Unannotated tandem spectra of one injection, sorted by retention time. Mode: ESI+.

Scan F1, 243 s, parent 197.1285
mz|INTENSITY
174.9718|1.00
156.9637|0.33
138.9525|0.26
175.9691|0.24
170.9628|0.20
113.9641|0.15
158.9707|0.14
120.9536|0.14
138.9186|0.12
194.9943|0.12
131.0208|0.11
146.9777|0.10
154.9446|0.10
192.9798|0.09
116.9364|0.09
134.9408|0.09
140.0503|0.09
177.9231|0.08
98.9865|0.08
186.9253|0.08
194.9099|0.08
106.9880|0.08

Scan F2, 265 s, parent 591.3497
mz|INTENSITY
278.1910|1.00
279.1938|0.19
233.1331|0.19
117.0706|0.04
191.0858|0.04
234.1357|0.04
105.0699|0.03

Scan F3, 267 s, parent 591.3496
mz|INTENSITY
278.1914|1.00
279.1945|0.19
233.1328|0.18
117.0705|0.04
105.0703|0.03

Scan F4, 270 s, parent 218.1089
mz|INTENSITY
203.0849|1.00
202.0783|0.64
218.1093|0.28
215.0882|0.13
146.0968|0.10
102.0235|0.10
168.9335|0.09
186.9225|0.08
190.0886|0.08
209.9344|0.08
52.9392|0.08
201.0727|0.08
169.9402|0.07
165.0774|0.07
204.0887|0.07
138.9514|0.07
118.9191|0.07
170.9628|0.07
174.9719|0.07
133.9335|0.06
142.0666|0.06
180.0080|0.06

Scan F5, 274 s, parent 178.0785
mz|INTENSITY
178.0775|1.00
152.0609|0.11
155.9857|0.05
176.0592|0.05
147.1055|0.05
126.0469|0.05
155.0461|0.04
105.0945|0.04
101.9473|0.04
98.9903|0.04
109.9884|0.04
172.1163|0.04
105.0008|0.04
175.9821|0.04
166.1393|0.03
153.1385|0.03
151.0564|0.03
124.0351|0.03
169.0642|0.03
139.9398|0.03
61.8923|0.03
174.9680|0.03

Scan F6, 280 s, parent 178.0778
mz|INTENSITY
178.0779|1.00
176.0653|0.13
152.0610|0.13
151.0582|0.12
114.9998|0.10
123.0120|0.10
115.0318|0.09
174.9864|0.08
170.9731|0.08
163.0353|0.07
140.9480|0.07
168.0535|0.07
100.9380|0.06
134.9428|0.06
153.0741|0.06
158.9541|0.06
169.0730|0.05
163.9860|0.05
74.9435|0.04
174.8576|0.04
120.9525|0.04

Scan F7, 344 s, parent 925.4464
mz|INTENSITY
922.0018|1.00
120.0821|0.60
201.1245|0.52
129.1013|0.40
149.0722|0.28
862.4441|0.27
277.1189|0.27
677.8065|0.27
923.0162|0.24
231.1118|0.24
278.0351|0.23
753.3961|0.23
229.1200|0.22
177.1071|0.21
215.1306|0.21
84.0842|0.21
547.9539|0.20
917.4636|0.20
183.1556|0.20
426.2079|0.19
820.9510|0.19
229.1523|0.19

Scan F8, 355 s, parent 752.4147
mz|INTENSITY
231.0791|1.00
129.1030|0.83
474.1648|0.67
248.1049|0.66
243.1468|0.66
86.0978|0.53
201.1257|0.52
244.0911|0.48
229.1205|0.46
315.1350|0.41
189.0863|0.39
456.1501|0.37
159.0950|0.36
187.1450|0.36
227.0622|0.32
230.0947|0.31
298.1023|0.30
300.1692|0.30
286.1361|0.30
258.1449|0.29
116.0718|0.27
284.1620|0.27

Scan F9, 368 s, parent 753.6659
mz|INTENSITY
201.1245|1.00
231.0792|0.83
244.0937|0.82
129.1039|0.79
200.1051|0.63
187.1456|0.62
315.1278|0.48
229.1150|0.47
474.1626|0.46
456.1512|0.44
359.1372|0.41
286.1402|0.40
357.1721|0.34
243.1460|0.33
258.1509|0.33
159.0905|0.32
86.0982|0.31
475.1726|0.29
457.1512|0.29
230.0949|0.28
199.0780|0.28
203.0829|0.28

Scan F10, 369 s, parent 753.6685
mz|INTENSITY
201.1247|1.00
474.1671|0.89
231.0807|0.78
129.1036|0.71
187.1464|0.69
244.0944|0.64
86.0982|0.58
229.1185|0.56
248.1048|0.50
456.1514|0.47
457.1375|0.47
385.2056|0.46
286.1405|0.45
284.1602|0.37
359.1366|0.35
298.1010|0.34
342.2045|0.31
199.1796|0.31
523.3217|0.31
87.1031|0.28
213.0703|0.28
275.2072|0.28

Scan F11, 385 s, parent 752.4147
mz|INTENSITY
244.0940|1.00
231.0792|0.79
129.1023|0.69
86.0975|0.64
201.1239|0.62
229.1187|0.51
286.1393|0.46
248.1072|0.45
315.1311|0.44
298.1070|0.39
159.0911|0.34
227.1760|0.30
199.1807|0.30
226.1167|0.30
187.1433|0.29
341.1286|0.28
173.1281|0.27
227.0650|0.27
284.1612|0.25
425.2393|0.24
312.1570|0.24
474.2174|0.23

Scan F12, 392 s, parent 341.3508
mz|INTENSITY
296.2947|1.00
297.2980|0.22
268.9124|0.12
86.0986|0.10
109.1018|0.10
248.9329|0.09
333.2380|0.07
329.9149|0.07
203.0584|0.07
299.3344|0.07
241.0731|0.07
199.9459|0.07
269.8997|0.06
278.9638|0.06
171.1888|0.06
260.9223|0.06
221.0106|0.06
173.0144|0.06
250.8373|0.06
315.1530|0.06
150.9713|0.06
271.1443|0.06

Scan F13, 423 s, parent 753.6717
mz|INTENSITY
201.1244|1.00
231.0807|0.88
248.1098|0.72
129.1022|0.68
86.0964|0.67
298.1034|0.52
244.0935|0.51
474.1628|0.49
187.1439|0.46
359.1361|0.45
315.1276|0.43
286.1409|0.38
456.1527|0.36
342.2066|0.36
229.1191|0.32
339.1675|0.31
189.0898|0.30
357.1755|0.30
475.1715|0.29
199.1803|0.28
230.0993|0.26
227.1771|0.25

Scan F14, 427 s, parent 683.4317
mz|INTENSITY
683.4346|1.00
498.3378|0.06
371.8797|0.03
459.3383|0.03
279.0603|0.03
484.1811|0.03
550.2784|0.03
552.8649|0.03
475.4109|0.03
352.8242|0.03
233.0632|0.03
505.2447|0.03
479.1550|0.03
422.3523|0.03
491.7959|0.03
425.8116|0.03
445.1760|0.03
463.8057|0.03
539.7804|0.03
595.3605|0.03
345.2514|0.03
398.9530|0.03

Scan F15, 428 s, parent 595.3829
mz|INTENSITY
595.3798|1.00
203.0827|0.06
301.1378|0.05
155.0658|0.05
323.8733|0.04
537.9622|0.04
188.1040|0.04
316.1884|0.04
307.1895|0.04
578.4326|0.04
234.0993|0.04
402.3392|0.04
451.9166|0.04
104.0515|0.04
245.8750|0.03
415.0142|0.03
512.7751|0.03
337.8813|0.03
175.0932|0.03
231.0796|0.03
375.1993|0.03
127.0344|0.03

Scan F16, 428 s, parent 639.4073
mz|INTENSITY
639.4071|1.00
469.5476|0.04
227.0720|0.04
95.0876|0.04
357.2313|0.04
488.8028|0.03
384.9308|0.03
528.7481|0.03
444.9371|0.03
427.8406|0.03
273.1411|0.03
534.9510|0.03
345.2478|0.03
390.3532|0.03
438.2281|0.03
501.8011|0.03
575.8347|0.03
477.8375|0.03
227.1289|0.03
502.8392|0.03
255.0013|0.03
219.0440|0.03

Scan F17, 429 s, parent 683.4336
mz|INTENSITY
683.4327|1.00
638.5804|0.07
255.0838|0.07
620.2471|0.07
440.3113|0.06
301.1500|0.06
386.3441|0.06
388.8607|0.06
447.9614|0.06
357.0752|0.06
367.1794|0.06
443.7763|0.06
418.6591|0.05
452.3268|0.05
480.9017|0.05
490.9764|0.05
518.1326|0.05
389.8766|0.05
451.2071|0.05
458.9763|0.05
582.3312|0.05
112.0747|0.05

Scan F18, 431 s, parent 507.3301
mz|INTENSITY
507.3284|1.00
421.2102|0.10
211.0737|0.08
113.0596|0.08
260.9207|0.08
315.3756|0.08
325.1625|0.08
381.1828|0.08
317.0123|0.08
198.1202|0.07
314.2082|0.07
349.1073|0.07
127.0354|0.07
344.8636|0.07
369.3194|0.07
232.0918|0.07
505.3422|0.07
409.8466|0.06
249.0303|0.06
488.1963|0.06
380.2026|0.06
446.8722|0.06

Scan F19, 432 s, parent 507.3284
mz|INTENSITY
507.3244|1.00
322.8150|0.10
292.8930|0.09
345.2253|0.09
321.8656|0.09
116.0040|0.09
334.3204|0.08
217.0945|0.08
309.6647|0.08
332.9406|0.08
389.8096|0.08
505.3249|0.07
277.8924|0.07
139.0732|0.07
215.1131|0.07
321.2118|0.07
323.8517|0.07
357.2289|0.07
324.8792|0.07
369.8658|0.07
329.8898|0.07
330.1425|0.07

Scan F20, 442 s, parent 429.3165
mz|INTENSITY
429.3206|1.00
324.3244|0.21
427.3359|0.13
90.9785|0.12
236.9303|0.12
251.1712|0.11
290.1132|0.11
234.1874|0.11
358.2404|0.11
388.7506|0.11
292.9088|0.11
368.8877|0.10
199.1764|0.10
281.9902|0.10
283.0762|0.10
399.0282|0.10
185.0572|0.10
331.2285|0.10
203.1151|0.10
162.9413|0.10
175.1521|0.10
373.1879|0.10

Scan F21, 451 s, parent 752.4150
mz|INTENSITY
201.1232|1.00
231.0799|0.57
474.1648|0.46
129.1036|0.46
229.1205|0.45
456.1550|0.44
244.0925|0.43
187.1484|0.40
189.0924|0.28
227.0658|0.27
228.1700|0.27
199.1818|0.25
286.1384|0.25
315.1360|0.24
587.2513|0.23
86.0987|0.22
159.0914|0.22
284.1592|0.22
523.3124|0.20
512.2682|0.20
227.1772|0.20
203.0842|0.19

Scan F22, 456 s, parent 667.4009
mz|INTENSITY
667.4045|1.00
664.4662|0.15
441.1039|0.11
597.5595|0.11
451.8952|0.09
556.9478|0.09
552.3365|0.09
418.9801|0.08
419.2161|0.08
337.1105|0.08
626.7872|0.08
382.8078|0.07
507.2751|0.07
314.2185|0.07
341.2036|0.07
503.3024|0.07
473.1726|0.07
557.1170|0.07
443.2484|0.07
350.9184|0.07
366.1323|0.07
215.0140|0.07

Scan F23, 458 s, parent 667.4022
mz|INTENSITY
667.4056|1.00
664.4577|0.21
166.0954|0.13
381.3854|0.12
333.1183|0.12
262.9378|0.10
449.3125|0.10
334.1641|0.09
605.8052|0.09
601.0439|0.08
322.8649|0.08
335.1241|0.08
557.2202|0.08
570.8265|0.08
463.8952|0.08
573.0848|0.08
458.8012|0.07
478.9892|0.07
345.2326|0.07
432.8797|0.07
90.9728|0.07
402.8375|0.07

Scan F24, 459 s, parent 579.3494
mz|INTENSITY
579.3508|1.00
301.1465|0.11
515.7592|0.10
367.1638|0.10
455.0914|0.10
302.1465|0.08
246.0768|0.08
184.1118|0.08
204.1364|0.08
355.2103|0.08
493.2440|0.08
348.8806|0.08
240.1511|0.08
306.1241|0.08
554.8014|0.08
307.2590|0.07
398.8614|0.07
436.8055|0.07
148.0737|0.07
278.1940|0.07
304.2626|0.07
308.8850|0.07

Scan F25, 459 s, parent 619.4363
mz|INTENSITY
540.0054|1.00
619.4373|0.69
415.9683|0.29
475.9954|0.24
411.9820|0.23
393.9700|0.22
558.0112|0.20
289.9419|0.19
477.9885|0.19
352.9424|0.16
351.9613|0.14
373.9616|0.13
395.9769|0.13
455.9783|0.12
478.0674|0.10
413.9855|0.10
447.0694|0.10
296.0827|0.10
339.2418|0.09
505.0745|0.09
139.0380|0.09
310.9368|0.08

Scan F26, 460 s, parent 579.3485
mz|INTENSITY
579.3483|1.00
301.1409|0.47
576.4183|0.28
577.4157|0.24
358.8013|0.15
129.1038|0.14
315.2414|0.14
382.8312|0.14
148.1149|0.13
314.8391|0.13
359.8564|0.13
143.1158|0.13
322.2260|0.13
342.1961|0.13
381.8477|0.12
227.0838|0.12
431.2931|0.12
214.1579|0.12
390.8504|0.12
221.1230|0.12
307.1988|0.12
313.3875|0.12

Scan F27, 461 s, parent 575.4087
mz|INTENSITY
575.4142|1.00
160.0412|0.13
558.8781|0.08
192.0450|0.08
325.2126|0.08
359.8677|0.08
254.8265|0.08
335.1206|0.08
304.2592|0.07
467.8300|0.07
243.0867|0.06
147.1126|0.06
297.2538|0.06
317.2069|0.06
83.0873|0.06
343.2115|0.06
422.3113|0.06
458.1714|0.06
120.0817|0.06
247.2078|0.06
503.5211|0.06
253.0209|0.06

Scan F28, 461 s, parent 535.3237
mz|INTENSITY
535.3234|1.00
533.3836|0.13
420.8296|0.11
283.1030|0.11
389.8528|0.10
429.1530|0.10
243.9398|0.09
532.4002|0.09
441.1624|0.09
158.9702|0.09
368.8419|0.09
314.0601|0.09
191.1452|0.08
240.9174|0.08
402.3630|0.08
270.8655|0.08
415.2290|0.08
267.1617|0.07
489.8138|0.07
333.8663|0.07
300.9015|0.07
533.3104|0.07

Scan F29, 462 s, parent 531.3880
mz|INTENSITY
531.3853|1.00
107.0456|0.11
432.2972|0.11
102.0537|0.11
234.0598|0.10
267.1161|0.10
196.1191|0.10
201.0580|0.10
148.9824|0.10
301.1362|0.10
303.1819|0.10
431.2447|0.10
509.2789|0.09
231.0736|0.09
271.9235|0.09
164.9473|0.09
209.1144|0.09
323.2261|0.09
392.3732|0.09
307.2175|0.09
123.1179|0.08
134.0900|0.08

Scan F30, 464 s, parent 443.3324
mz|INTENSITY
443.3343|1.00
98.9803|0.14
267.1582|0.12
95.0836|0.11
400.2285|0.10
405.1872|0.10
366.8440|0.10
224.9320|0.09
212.0913|0.09
385.1685|0.09
290.1268|0.09
164.0904|0.08
180.2267|0.08
195.0680|0.08
365.1326|0.08
391.1138|0.08
147.0523|0.08
220.1780|0.08
280.8997|0.08
238.9143|0.08
361.1587|0.08
427.8568|0.08

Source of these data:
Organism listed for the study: Rattus norvegicus
Acquired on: maXis
Sample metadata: method: C18 reverse phase, positive ESI LC-MS/MS
Keywords: Metabolomics
